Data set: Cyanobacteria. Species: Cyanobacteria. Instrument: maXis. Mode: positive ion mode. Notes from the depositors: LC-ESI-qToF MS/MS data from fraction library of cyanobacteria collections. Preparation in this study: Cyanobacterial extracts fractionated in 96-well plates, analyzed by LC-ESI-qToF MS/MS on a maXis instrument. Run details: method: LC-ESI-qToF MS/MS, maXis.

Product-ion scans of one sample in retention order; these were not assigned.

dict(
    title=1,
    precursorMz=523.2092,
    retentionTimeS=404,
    m_z=np.array([133.032,201.058,211.026,270.317,281.102,297.065,315.072,316.077,323.151,367.137,385.138,401.115,453.178,523.210]),
    rel=np.array([198,294,135,228,194,158,161,130,163,338,149,159,114,1000])
)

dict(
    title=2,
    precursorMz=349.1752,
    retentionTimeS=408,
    m_z=np.array([107.084,150.931,151.097,206.980,226.172,235.209,254.212,271.030,281.123,288.276,300.228,333.298,334.307,349.178]),
    rel=np.array([69,73,265,73,102,68,113,74,66,79,67,726,147,1000])
)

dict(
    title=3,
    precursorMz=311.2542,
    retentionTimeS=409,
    m_z=np.array([125.137,144.957,146.970,155.085,213.051,231.150,270.978,275.171,288.202,294.975,303.181,309.124,309.204,311.255]),
    rel=np.array([71,65,59,55,70,57,59,59,96,64,58,137,223,1000])
)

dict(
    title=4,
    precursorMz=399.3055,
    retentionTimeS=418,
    m_z=np.array([109.095,161.128,212.108,233.157,272.151,281.870,295.056,308.963,330.274,335.872,364.987,394.840,397.286,399.307]),
    rel=np.array([38,38,40,41,39,39,45,47,46,41,43,39,131,1000])
)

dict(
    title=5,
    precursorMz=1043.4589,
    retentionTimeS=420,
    m_z=np.array([356.068,362.296,443.830,455.173,596.271,607.011,657.285,743.298,853.383,854.397,857.575,915.387,960.311,1043.468]),
    rel=np.array([101,90,88,90,90,88,146,107,216,92,92,96,96,1000])
)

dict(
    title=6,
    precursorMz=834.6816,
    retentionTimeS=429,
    m_z=np.array([226.947,280.866,282.859,462.764,463.775,464.761,466.762,812.687,813.687,814.677,815.688,816.677,817.669,818.668]),
    rel=np.array([217,341,339,507,309,855,357,253,318,1000,293,815,258,514])
)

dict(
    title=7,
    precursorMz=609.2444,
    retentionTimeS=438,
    m_z=np.array([278.089,281.099,287.093,297.060,315.074,321.109,333.082,367.135,385.149,428.170,557.227,576.241,581.264,609.250]),
    rel=np.array([148,169,150,166,296,217,183,212,239,186,151,166,164,1000])
)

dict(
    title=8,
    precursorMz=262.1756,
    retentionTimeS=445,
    m_z=np.array([63.057,105.069,135.046,150.038,173.114,179.024,217.910,219.240,228.102,229.962,243.170,259.973,260.283,262.178]),
    rel=np.array([79,78,135,76,71,78,81,92,81,78,79,75,118,1000])
)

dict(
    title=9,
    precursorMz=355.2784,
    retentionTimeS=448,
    m_z=np.array([93.071,133.110,142.162,195.167,227.260,245.226,267.249,299.901,325.040,335.333,336.267,353.184,353.308,355.283]),
    rel=np.array([79,82,82,78,84,105,86,90,89,87,81,87,155,1000])
)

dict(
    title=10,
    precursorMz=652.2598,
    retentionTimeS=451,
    m_z=np.array([235.068,278.088,281.099,315.075,321.104,323.144,325.268,367.137,385.150,409.182,453.173,581.253,625.236,652.265]),
    rel=np.array([401,500,365,362,316,465,287,429,372,294,337,319,280,1000])
)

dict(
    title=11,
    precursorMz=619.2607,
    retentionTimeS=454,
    m_z=np.array([167.047,201.063,295.116,297.060,315.027,315.079,401.127,513.895,583.266,583.731,616.258,616.757,617.271,619.263]),
    rel=np.array([116,120,112,193,112,129,103,107,122,114,385,250,189,1000])
)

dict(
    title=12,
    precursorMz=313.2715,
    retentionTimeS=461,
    m_z=np.array([95.079,119.085,122.059,130.995,155.085,203.129,214.914,222.229,247.100,257.253,291.192,299.883,305.079,313.273]),
    rel=np.array([68,54,80,62,57,59,58,61,54,106,73,54,65,1000])
)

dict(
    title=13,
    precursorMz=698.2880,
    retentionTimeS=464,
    m_z=np.array([281.098,297.064,299.111,321.110,323.147,369.300,409.185,453.171,495.223,695.280,695.784,696.297,696.787,698.290]),
    rel=np.array([79,82,174,152,113,87,89,83,88,277,305,220,100,1000])
)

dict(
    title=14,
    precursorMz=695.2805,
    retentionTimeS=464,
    m_z=np.array([155.068,235.071,237.111,281.104,299.107,315.074,323.144,367.136,539.207,557.217,581.259,591.235,625.240,695.289]),
    rel=np.array([339,341,281,326,250,252,358,463,309,341,228,232,260,1000])
)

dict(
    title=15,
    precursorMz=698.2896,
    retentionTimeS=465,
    m_z=np.array([281.102,299.107,323.144,367.137,385.147,409.184,626.256,662.277,662.781,667.293,695.286,695.785,696.287,698.292]),
    rel=np.array([114,104,112,144,135,131,67,66,115,81,233,289,232,1000])
)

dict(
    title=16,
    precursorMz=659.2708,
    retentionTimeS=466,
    m_z=np.array([213.073,281.105,285.106,323.146,325.271,331.114,342.164,383.090,401.118,456.328,539.213,595.022,626.788,659.272]),
    rel=np.array([201,267,222,247,365,191,201,236,406,191,212,208,247,1000])
)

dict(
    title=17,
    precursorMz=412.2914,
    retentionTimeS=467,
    m_z=np.array([96.091,101.098,196.998,212.976,245.145,314.223,320.980,352.009,352.704,356.707,358.288,376.317,377.322,397.360]),
    rel=np.array([53,59,64,53,52,51,51,48,61,52,60,1000,367,50])
)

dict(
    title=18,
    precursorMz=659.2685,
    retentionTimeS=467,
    m_z=np.array([281.099,285.099,318.819,325.274,326.276,337.166,341.171,367.135,381.148,385.147,401.113,447.865,471.183,659.271]),
    rel=np.array([496,240,256,453,303,264,236,370,366,323,256,287,224,1000])
)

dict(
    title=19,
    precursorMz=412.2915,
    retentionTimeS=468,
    m_z=np.array([167.033,269.179,311.116,351.781,353.265,365.234,372.182,376.317,377.321,378.321,381.237,394.754,409.202,412.296]),
    rel=np.array([23,22,22,25,23,23,25,1000,201,51,23,25,24,406])
)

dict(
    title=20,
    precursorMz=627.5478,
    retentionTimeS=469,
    m_z=np.array([158.108,159.121,235.131,295.195,323.147,325.270,326.274,327.197,327.274,336.263,391.329,409.191,433.675,539.196]),
    rel=np.array([49,49,48,62,55,1000,239,53,78,49,49,49,58,51])
)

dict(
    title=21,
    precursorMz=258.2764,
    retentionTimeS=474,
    m_z=np.array([80.016,103.073,137.118,146.967,169.032,178.992,189.172,206.093,212.216,214.926,236.103,241.145,256.261,258.278]),
    rel=np.array([39,38,42,38,38,42,39,51,49,47,41,53,224,1000])
)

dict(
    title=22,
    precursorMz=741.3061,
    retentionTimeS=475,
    m_z=np.array([299.107,323.143,367.136,385.147,453.176,495.216,581.253,625.240,667.301,738.306,738.810,739.302,739.806,741.314]),
    rel=np.array([47,58,83,50,74,61,45,43,53,172,217,101,56,1000])
)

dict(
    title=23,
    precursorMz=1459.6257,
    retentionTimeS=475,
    m_z=np.array([157.077,281.095,354.268,667.308,729.299,817.358,901.370,925.400,1013.428,1097.226,1117.093,1450.919,1458.069,1459.635]),
    rel=np.array([36,39,37,34,40,36,62,44,49,35,36,38,41,1000])
)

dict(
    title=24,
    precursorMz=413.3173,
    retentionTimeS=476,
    m_z=np.array([199.189,222.910,295.196,295.249,331.220,350.342,376.317,377.319,381.229,384.997,392.965,394.402,411.308,413.323]),
    rel=np.array([57,75,67,60,106,60,409,97,61,60,72,64,59,1000])
)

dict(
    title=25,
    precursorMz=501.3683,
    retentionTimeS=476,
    m_z=np.array([226.953,237.217,249.220,281.106,294.941,295.006,342.135,385.653,416.259,419.241,441.247,480.096,484.817,499.867]),
    rel=np.array([763,746,712,763,966,712,848,898,746,763,1000,797,830,729])
)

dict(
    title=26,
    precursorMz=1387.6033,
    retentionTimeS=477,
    m_z=np.array([195.065,595.278,640.286,829.398,839.378,887.213,939.455,1002.478,1108.225,1111.481,1130.352,1135.718,1372.025,1387.618]),
    rel=np.array([50,65,56,48,78,49,58,49,65,71,53,50,49,1000])
)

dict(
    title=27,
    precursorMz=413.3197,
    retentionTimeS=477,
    m_z=np.array([119.085,154.964,161.048,203.181,205.223,237.218,268.925,314.203,365.262,369.230,376.318,377.318,387.248,413.323]),
    rel=np.array([41,52,45,48,46,41,44,44,48,43,176,73,48,1000])
)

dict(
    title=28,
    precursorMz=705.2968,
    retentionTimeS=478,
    m_z=np.array([251.128,299.114,385.149,401.113,453.171,466.694,567.255,596.285,625.254,626.237,639.258,702.296,702.801,705.305]),
    rel=np.array([85,102,174,101,85,78,89,77,96,88,79,218,211,1000])
)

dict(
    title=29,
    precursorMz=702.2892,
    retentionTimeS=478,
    m_z=np.array([158.049,195.062,251.083,281.098,299.111,323.150,392.662,453.176,467.202,471.176,553.231,581.256,669.791,702.298]),
    rel=np.array([438,654,485,738,562,438,785,639,577,485,500,454,600,1000])
)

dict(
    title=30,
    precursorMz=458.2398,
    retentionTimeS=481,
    m_z=np.array([179.032,209.087,232.174,264.267,313.208,320.944,344.743,376.318,377.322,378.319,393.316,415.263,456.249,458.245]),
    rel=np.array([53,41,44,43,50,47,41,1000,281,62,46,42,132,221])
)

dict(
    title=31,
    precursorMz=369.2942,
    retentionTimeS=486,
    m_z=np.array([105.075,173.080,194.204,213.130,217.265,253.245,258.284,272.182,280.880,314.761,324.037,349.274,367.272,369.298]),
    rel=np.array([57,48,48,62,58,48,92,69,63,62,50,59,58,1000])
)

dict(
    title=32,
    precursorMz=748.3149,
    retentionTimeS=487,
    m_z=np.array([155.068,323.141,367.143,382.159,409.185,435.676,471.176,495.217,684.275,696.799,727.819,745.320,745.811,748.316]),
    rel=np.array([174,161,153,119,199,136,117,153,147,111,133,349,199,1000])
)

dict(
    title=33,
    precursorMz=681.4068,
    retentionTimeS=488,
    m_z=np.array([149.092,157.104,449.282,467.291,527.309,603.381,604.382,605.379,621.393,622.393,663.395,664.402,679.106,681.411]),
    rel=np.array([12,10,14,14,16,16,10,9,14,10,16,9,14,1000])
)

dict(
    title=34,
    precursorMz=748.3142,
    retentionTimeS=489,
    m_z=np.array([237.109,315.079,337.158,409.182,487.138,639.255,681.415,682.418,696.790,712.309,745.308,745.809,746.312,748.320]),
    rel=np.array([116,160,110,198,171,126,140,135,136,112,178,188,150,1000])
)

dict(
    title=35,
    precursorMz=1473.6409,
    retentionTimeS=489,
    m_z=np.array([225.798,251.894,376.320,405.203,524.240,531.240,681.168,682.408,697.387,745.021,813.340,1153.391,1224.405,1473.657]),
    rel=np.array([124,89,83,103,81,83,78,81,91,81,85,81,87,1000])
)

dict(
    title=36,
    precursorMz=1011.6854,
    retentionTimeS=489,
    m_z=np.array([351.275,353.241,357.181,357.237,367.352,376.316,446.194,527.320,663.395,681.410,681.900,682.416,683.419,813.572]),
    rel=np.array([70,80,68,90,57,134,59,122,73,1000,71,584,150,76])
)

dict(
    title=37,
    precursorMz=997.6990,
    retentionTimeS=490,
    m_z=np.array([104.088,135.003,161.063,274.152,325.102,341.172,466.900,506.735,528.311,603.376,681.413,682.412,683.418,719.654]),
    rel=np.array([116,75,75,75,91,91,78,82,100,127,1000,322,181,77])
)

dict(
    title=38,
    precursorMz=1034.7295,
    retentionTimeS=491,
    m_z=np.array([226.955,347.205,374.305,376.319,377.322,382.264,447.895,589.343,593.035,677.740,681.409,682.413,850.498,950.194]),
    rel=np.array([34,40,35,1000,367,37,34,33,37,43,138,48,34,36])
)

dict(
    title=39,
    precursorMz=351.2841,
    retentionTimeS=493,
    m_z=np.array([134.035,135.081,163.146,185.042,211.990,237.211,249.228,267.169,302.194,335.304,336.331,337.305,349.278,351.287]),
    rel=np.array([93,85,90,90,83,83,139,83,91,95,140,183,183,1000])
)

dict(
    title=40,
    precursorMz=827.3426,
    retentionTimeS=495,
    m_z=np.array([281.095,323.146,401.104,471.184,495.216,581.242,588.245,720.288,798.300,824.336,824.855,825.412,825.831,827.345]),
    rel=np.array([223,131,134,154,103,120,99,101,105,152,197,99,129,1000])
)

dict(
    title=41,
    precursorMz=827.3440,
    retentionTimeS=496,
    m_z=np.array([281.102,323.149,367.131,385.152,401.104,409.184,495.225,540.220,557.215,775.334,824.345,824.841,825.351,827.352]),
    rel=np.array([40,38,35,30,31,65,59,37,45,31,213,175,125,1000])
)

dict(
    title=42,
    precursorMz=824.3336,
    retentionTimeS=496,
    m_z=np.array([299.106,321.111,323.145,364.126,367.135,385.146,407.147,453.172,459.182,471.193,689.788,732.805,776.347,824.336]),
    rel=np.array([359,376,326,435,315,500,441,444,306,376,312,382,323,1000])
)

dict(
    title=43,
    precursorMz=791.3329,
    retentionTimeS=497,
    m_z=np.array([155.069,195.063,226.950,282.100,367.137,385.145,409.188,653.776,696.301,770.793,788.333,788.835,789.341,791.339]),
    rel=np.array([49,90,65,42,70,70,116,43,51,56,179,275,71,1000])
)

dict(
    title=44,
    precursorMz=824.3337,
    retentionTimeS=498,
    m_z=np.array([213.072,226.950,291.129,299.111,385.148,407.147,409.181,539.218,720.284,732.310,791.338,791.842,792.357,824.343]),
    rel=np.array([505,365,312,370,351,640,433,356,433,572,1000,336,418,370])
)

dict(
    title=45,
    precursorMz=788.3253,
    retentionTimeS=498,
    m_z=np.array([312.170,450.667,471.187,553.222,557.231,581.247,595.278,653.284,653.795,684.286,739.323,739.818,770.827,788.322]),
    rel=np.array([299,351,341,290,332,589,360,406,453,580,458,313,341,1000])
)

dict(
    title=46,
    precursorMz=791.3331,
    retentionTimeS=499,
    m_z=np.array([323.148,367.137,401.116,409.184,410.171,453.175,457.202,595.271,696.294,755.329,788.336,788.832,789.355,791.339]),
    rel=np.array([90,87,84,94,84,94,89,103,78,87,161,158,83,1000])
)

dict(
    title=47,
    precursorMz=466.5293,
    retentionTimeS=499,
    m_z=np.array([154.078,174.048,227.207,241.192,241.263,242.295,265.009,288.927,302.291,423.235,437.277,455.484,464.306,466.536]),
    rel=np.array([55,72,59,56,53,63,53,88,56,101,56,58,65,1000])
)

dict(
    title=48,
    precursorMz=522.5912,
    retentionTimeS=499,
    m_z=np.array([135.128,235.129,235.886,243.053,271.326,281.093,316.157,323.203,378.886,411.874,459.656,462.982,489.809,522.596]),
    rel=np.array([49,55,59,61,47,57,51,49,55,55,54,54,56,1000])
)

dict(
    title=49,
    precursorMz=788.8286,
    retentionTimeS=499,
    m_z=np.array([323.144,328.120,337.130,367.141,385.148,410.190,450.169,557.214,696.289,753.346,755.333,756.842,785.333,788.830]),
    rel=np.array([329,376,303,299,325,333,269,350,385,256,769,397,436,1000])
)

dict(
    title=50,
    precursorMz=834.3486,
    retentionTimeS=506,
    m_z=np.array([281.100,368.135,409.186,453.174,471.169,495.218,581.249,684.273,684.778,739.316,739.819,831.858,832.346,834.361]),
    rel=np.array([114,145,188,114,103,131,108,145,153,144,109,278,116,1000])
)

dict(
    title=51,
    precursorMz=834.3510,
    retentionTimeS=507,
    m_z=np.array([155.069,281.097,385.140,409.181,521.217,571.239,582.241,595.275,727.805,770.321,782.333,831.343,831.857,834.356]),
    rel=np.array([60,84,63,88,70,63,57,60,62,65,63,135,113,1000])
)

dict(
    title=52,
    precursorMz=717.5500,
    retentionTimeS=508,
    m_z=np.array([299.226,304.183,317.234,355.253,356.255,373.262,374.270,399.209,401.257,402.260,573.411,667.756,671.557,717.552]),
    rel=np.array([91,72,100,343,153,519,86,108,1000,240,80,82,94,198])
)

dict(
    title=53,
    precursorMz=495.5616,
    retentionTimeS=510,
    m_z=np.array([90.973,135.012,153.088,178.128,223.049,270.313,294.865,336.273,336.780,337.286,371.250,378.088,383.845,495.564]),
    rel=np.array([123,154,162,131,120,131,142,413,154,173,126,140,123,1000])
)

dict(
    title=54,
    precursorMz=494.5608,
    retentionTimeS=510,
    m_z=np.array([173.958,216.956,223.162,226.955,288.920,333.913,336.274,336.781,337.278,341.300,428.357,463.551,482.663,494.564]),
    rel=np.array([50,46,44,108,60,46,94,114,49,44,47,43,43,1000])
)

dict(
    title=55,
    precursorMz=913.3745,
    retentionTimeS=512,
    m_z=np.array([247.057,407.655,428.667,450.667,496.221,557.195,573.144,581.271,711.280,764.297,797.312,849.871,910.369,911.383]),
    rel=np.array([525,586,546,546,758,606,566,717,535,707,546,535,970,1000])
)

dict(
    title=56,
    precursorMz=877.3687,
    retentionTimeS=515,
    m_z=np.array([155.072,278.085,281.103,409.182,471.188,487.187,495.218,581.257,754.335,770.295,874.371,874.863,875.372,877.376]),
    rel=np.array([44,43,41,49,43,40,38,73,39,36,159,64,45,1000])
)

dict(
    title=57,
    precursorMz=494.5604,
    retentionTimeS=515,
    m_z=np.array([158.963,166.044,210.076,242.286,243.277,288.919,336.267,355.259,356.911,403.675,442.122,470.075,471.349,494.565]),
    rel=np.array([62,69,79,62,76,318,155,79,81,88,93,83,77,1000])
)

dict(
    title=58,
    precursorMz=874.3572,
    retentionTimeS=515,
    m_z=np.array([288.939,323.137,385.149,409.179,495.211,502.698,509.230,555.171,595.276,668.306,825.335,870.880,871.380,874.359]),
    rel=np.array([476,621,621,508,605,476,516,524,766,492,637,589,548,1000])
)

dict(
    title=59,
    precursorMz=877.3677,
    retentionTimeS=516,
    m_z=np.array([155.072,157.082,323.153,409.176,410.191,496.232,510.245,668.322,730.297,782.354,874.364,874.872,875.379,877.377]),
    rel=np.array([112,58,60,90,69,68,62,72,60,69,182,80,101,1000])
)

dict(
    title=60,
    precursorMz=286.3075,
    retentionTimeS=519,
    m_z=np.array([114.055,143.104,184.090,220.930,225.912,238.126,253.160,264.964,267.175,272.921,280.993,284.292,284.329,286.312]),
    rel=np.array([76,76,70,100,67,84,68,65,99,94,68,78,147,1000])
)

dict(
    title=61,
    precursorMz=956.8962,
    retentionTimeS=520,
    m_z=np.array([323.127,407.651,559.225,720.284,744.359,763.311,807.329,807.391,824.747,876.688,905.359,905.946,953.905,954.898]),
    rel=np.array([814,771,757,843,714,728,1000,714,800,743,757,714,714,929])
)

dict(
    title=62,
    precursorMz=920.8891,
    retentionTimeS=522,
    m_z=np.array([251.099,362.133,478.735,479.205,487.168,495.245,744.355,751.541,813.884,915.434,917.449,917.946,918.440,918.959]),
    rel=np.array([284,310,284,305,457,462,330,330,310,289,361,564,1000,345])
)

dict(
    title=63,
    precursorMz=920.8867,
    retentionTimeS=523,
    m_z=np.array([509.270,522.625,539.247,555.201,557.259,595.297,739.862,782.374,825.385,869.407,917.443,917.961,918.465,918.982]),
    rel=np.array([478,410,405,415,351,361,483,415,395,356,449,1000,493,659])
)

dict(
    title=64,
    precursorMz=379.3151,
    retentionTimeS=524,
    m_z=np.array([109.115,171.130,283.167,295.213,313.229,314.173,314.226,331.235,339.332,356.318,357.313,357.825,376.346,377.341]),
    rel=np.array([406,422,359,1000,930,422,391,859,500,805,391,359,352,352])
)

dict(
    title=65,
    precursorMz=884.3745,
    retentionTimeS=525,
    m_z=np.array([228.957,328.124,409.193,464.179,487.144,581.265,584.210,628.273,767.332,789.345,881.577,881.959,882.389,884.385]),
    rel=np.array([118,116,145,125,108,127,120,104,104,147,120,129,122,1000])
)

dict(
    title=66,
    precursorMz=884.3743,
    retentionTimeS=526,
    m_z=np.array([226.954,281.095,435.680,471.341,763.316,790.331,832.359,876.866,881.370,881.560,881.605,881.875,882.590,884.385]),
    rel=np.array([86,92,67,67,65,66,66,80,152,66,103,136,109,1000])
)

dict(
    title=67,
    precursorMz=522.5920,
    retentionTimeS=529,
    m_z=np.array([224.058,270.313,290.864,333.743,339.285,417.247,421.032,482.279,485.343,494.109,504.766,519.412,520.329,522.596]),
    rel=np.array([29,45,23,23,21,23,26,22,21,36,27,32,37,1000])
)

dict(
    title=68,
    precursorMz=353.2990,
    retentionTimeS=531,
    m_z=np.array([77.095,113.077,129.039,157.122,220.933,221.913,269.238,292.991,296.876,303.160,322.266,323.263,341.249,353.301]),
    rel=np.array([82,80,68,88,77,83,68,83,77,85,66,80,76,1000])
)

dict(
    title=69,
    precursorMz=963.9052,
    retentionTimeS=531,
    m_z=np.array([381.183,478.192,480.192,558.275,604.323,782.335,818.321,849.877,856.341,856.869,948.961,960.391,960.913,963.916]),
    rel=np.array([143,132,154,169,132,154,135,154,166,143,132,194,208,1000])
)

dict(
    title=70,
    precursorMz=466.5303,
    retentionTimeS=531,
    m_z=np.array([139.047,240.265,246.944,316.135,320.001,329.993,338.885,353.298,354.311,395.289,402.100,463.766,464.160,466.535]),
    rel=np.array([50,41,50,44,43,41,44,123,47,38,54,38,40,1000])
)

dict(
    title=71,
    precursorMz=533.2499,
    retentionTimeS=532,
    m_z=np.array([223.996,433.209,434.243,436.241,445.275,447.212,480.672,505.253,507.279,508.268,515.250,530.415,531.438,533.255]),
    rel=np.array([271,361,295,295,337,626,295,319,307,723,307,452,265,1000])
)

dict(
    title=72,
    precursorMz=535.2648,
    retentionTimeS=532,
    m_z=np.array([420.179,433.202,435.249,436.260,437.253,447.220,448.220,449.252,463.289,506.243,507.279,515.248,533.247,535.271]),
    rel=np.array([36,32,100,90,37,110,66,40,36,58,110,41,48,1000])
)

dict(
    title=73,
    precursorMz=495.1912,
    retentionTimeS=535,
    m_z=np.array([151.990,226.947,288.921,356.919,359.242,362.929,367.285,397.333,415.820,447.006,491.973,492.541,493.334,495.194]),
    rel=np.array([76,102,171,72,69,70,98,72,75,69,73,86,151,1000])
)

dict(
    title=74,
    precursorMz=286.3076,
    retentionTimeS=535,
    m_z=np.array([95.085,102.090,125.135,169.084,185.104,198.908,215.882,220.932,243.096,268.297,269.241,269.293,284.294,286.311]),
    rel=np.array([62,60,41,47,46,57,54,90,42,44,45,45,654,1000])
)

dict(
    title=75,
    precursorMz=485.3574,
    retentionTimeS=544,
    m_z=np.array([124.091,174.032,277.989,353.297,365.989,416.212,419.181,419.686,437.254,443.268,447.416,482.529,483.532,485.357]),
    rel=np.array([63,110,61,141,61,57,91,67,186,84,58,330,281,1000])
)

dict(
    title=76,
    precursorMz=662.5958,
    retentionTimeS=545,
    m_z=np.array([139.010,145.104,169.098,283.203,312.153,332.296,333.295,335.130,347.688,353.303,354.305,372.260,383.301,471.302]),
    rel=np.array([60,55,72,65,65,337,102,60,55,1000,286,55,61,60])
)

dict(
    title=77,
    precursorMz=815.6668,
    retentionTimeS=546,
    m_z=np.array([242.123,315.234,353.299,383.343,467.348,475.146,477.114,485.359,486.363,487.368,488.050,504.395,644.362,777.486]),
    rel=np.array([32,32,33,32,74,36,33,1000,335,191,34,39,31,32])
)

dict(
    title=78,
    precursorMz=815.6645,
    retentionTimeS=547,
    m_z=np.array([220.869,290.090,307.283,335.154,339.137,434.906,453.348,481.583,485.358,486.361,487.354,570.391,655.773,748.473]),
    rel=np.array([89,116,91,119,94,129,102,131,1000,867,131,112,102,91])
)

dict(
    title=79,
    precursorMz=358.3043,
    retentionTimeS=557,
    m_z=np.array([153.081,158.158,210.127,220.933,255.152,278.210,279.197,288.922,312.863,326.740,326.801,341.303,355.228,358.308]),
    rel=np.array([77,82,61,103,73,61,77,141,60,70,72,87,64,1000])
)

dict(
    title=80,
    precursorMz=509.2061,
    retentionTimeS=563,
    m_z=np.array([109.102,162.083,190.992,243.096,272.323,304.892,310.934,340.353,381.295,408.314,449.210,467.799,505.853,509.211]),
    rel=np.array([86,90,90,103,86,114,90,92,152,99,90,101,86,1000])
)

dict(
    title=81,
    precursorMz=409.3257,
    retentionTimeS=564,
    m_z=np.array([81.066,190.099,211.150,218.169,256.282,270.276,329.318,352.312,365.193,371.164,391.814,406.326,407.311,409.330]),
    rel=np.array([55,51,40,43,43,51,44,56,62,67,57,82,121,1000])
)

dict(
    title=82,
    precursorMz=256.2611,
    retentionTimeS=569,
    m_z=np.array([131.000,133.976,149.130,188.986,190.003,196.178,197.038,210.154,212.077,213.921,216.889,231.057,234.153,256.264]),
    rel=np.array([52,54,74,59,51,63,54,57,52,52,58,52,65,1000])
)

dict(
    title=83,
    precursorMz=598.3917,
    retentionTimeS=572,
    m_z=np.array([212.083,226.952,245.111,263.119,285.815,297.181,298.916,322.870,453.376,521.792,562.378,578.498,595.923,598.399]),
    rel=np.array([63,156,68,63,65,63,68,101,62,65,71,67,87,1000])
)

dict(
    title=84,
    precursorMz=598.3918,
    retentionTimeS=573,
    m_z=np.array([238.110,243.226,254.138,266.193,360.884,463.795,466.895,467.351,469.354,483.752,574.702,595.418,596.407,598.394]),
    rel=np.array([85,80,79,91,82,73,75,72,72,78,73,83,82,1000])
)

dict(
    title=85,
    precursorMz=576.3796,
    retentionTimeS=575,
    m_z=np.array([221.134,228.961,233.115,271.148,306.908,332.656,488.654,504.175,507.133,553.342,573.448,574.406,574.448,576.384]),
    rel=np.array([128,98,110,128,121,114,105,125,101,101,192,148,130,1000])
)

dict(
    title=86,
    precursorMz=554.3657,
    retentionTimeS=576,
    m_z=np.array([133.103,161.953,226.949,273.180,290.859,292.859,340.358,377.043,535.329,545.931,551.334,551.380,551.914,554.371]),
    rel=np.array([107,146,91,95,136,200,103,87,95,105,103,117,91,1000])
)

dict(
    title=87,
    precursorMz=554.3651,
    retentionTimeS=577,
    m_z=np.array([144.072,222.146,255.101,267.259,290.867,303.142,312.357,348.285,352.812,454.371,472.905,532.934,535.330,554.367]),
    rel=np.array([113,88,105,107,90,86,82,98,96,82,102,82,86,1000])
)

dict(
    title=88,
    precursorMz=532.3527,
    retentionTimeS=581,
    m_z=np.array([90.979,133.081,173.090,189.090,351.184,364.303,404.254,467.372,478.561,521.373,521.859,530.551,530.708,532.357]),
    rel=np.array([107,104,104,115,113,126,148,102,111,102,261,109,117,1000])
)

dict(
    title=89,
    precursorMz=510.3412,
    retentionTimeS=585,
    m_z=np.array([188.109,256.292,281.697,287.307,300.135,329.245,340.202,385.235,406.366,468.940,499.358,507.418,508.581,510.344]),
    rel=np.array([40,39,44,38,39,39,42,39,42,44,53,62,1000,721])
)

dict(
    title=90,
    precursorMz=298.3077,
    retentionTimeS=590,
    m_z=np.array([62.040,178.035,184.889,257.252,259.276,266.911,279.164,298.310]),
    rel=np.array([54,70,118,83,54,54,54,1000])
)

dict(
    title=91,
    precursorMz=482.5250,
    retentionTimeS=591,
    m_z=np.array([108.081,187.078,230.246,254.286,258.268,258.299,282.328,287.320,312.363,365.352,441.324,464.516,480.547,482.530]),
    rel=np.array([49,61,49,105,55,53,51,48,48,55,46,116,625,1000])
)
